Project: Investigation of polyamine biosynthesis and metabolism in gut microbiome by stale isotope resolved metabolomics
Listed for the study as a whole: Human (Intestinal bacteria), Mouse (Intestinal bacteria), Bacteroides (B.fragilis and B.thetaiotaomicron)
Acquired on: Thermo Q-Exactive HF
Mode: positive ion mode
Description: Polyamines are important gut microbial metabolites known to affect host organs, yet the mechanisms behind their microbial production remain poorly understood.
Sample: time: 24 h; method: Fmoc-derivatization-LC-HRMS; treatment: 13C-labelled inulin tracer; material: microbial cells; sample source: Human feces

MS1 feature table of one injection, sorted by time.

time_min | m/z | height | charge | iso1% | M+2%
0.57 | 141.9585 | 2.6e6 | - | - | -
0.57 | 281.0507 | 2.2e6 | - | - | -
0.57 | 143.9589 | 2.0e6 | - | - | -
0.57 | 116.9720 | 2.0e6 | - | - | -
0.57 | 112.9669 | 1.6e6 | - | - | -
0.57 | 98.9617 | 1.5e6 | - | - | -
0.57 | 140.9615 | 1.1e6 | - | - | -
0.57 | 114.9564 | 1.1e6 | - | - | -
0.57 | 184.9854 | 1.1e6 | - | - | -
0.57 | 138.9799 | 9.2e5 | - | - | -
0.57 | 118.9674 | 8.8e5 | - | - | -
0.57 | 154.9667 | 8.4e5 | - | - | -
0.57 | 161.9694 | 8.2e5 | - | - | -
0.57 | 139.9877 | 7.6e5 | - | - | -
0.57 | 182.9616 | 7.1e5 | - | - | -
0.57 | 133.9745 | 7.0e5 | - | - | -
0.57 | 125.9642 | 6.8e5 | - | - | -
0.57 | 159.9689 | 6.1e5 | - | - | -
0.57 | 100.9571 | 5.7e5 | - | - | -
0.57 | 140.9955 | 5.3e5 | - | - | -
0.57 | 135.1167 | 2.2e6 | - | - | -
0.57 | 130.0079 | 2.0e6 | 1 | 3 | -
0.57 | 106.9922 | 1.3e6 | - | - | -
0.57 | 129.1274 | 1.1e6 | - | - | -
0.57 | 83.0861 | 1.0e6 | 1 | 10 | -
0.57 | 224.0627 | 8.7e5 | - | - | -
0.57 | 298.0812 | 8.2e5 | - | - | -
0.57 | 225.0601 | 6.7e5 | - | - | -
0.57 | 200.9722 | 6.6e5 | - | - | -
0.57 | 299.0785 | 6.4e5 | - | - | -
0.58 | 101.0964 | 1.8e6 | - | - | -
0.58 | 87.0809 | 9.7e5 | - | - | -
0.58 | 176.0132 | 5.4e5 | - | - | -
0.58 | 116.0527 | 2.9e6 | 1 | 3 | -
0.58 | 127.1118 | 9.5e5 | - | - | -
0.58 | 100.0841 | 5.5e5 | - | - | -
0.58 | 75.0267 | 5.0e5 | - | - | -
0.59 | 143.1429 | 1.0e6 | - | - | -
0.59 | 97.1015 | 9.1e5 | - | - | -
0.59 | 117.0911 | 5.2e5 | - | - | -
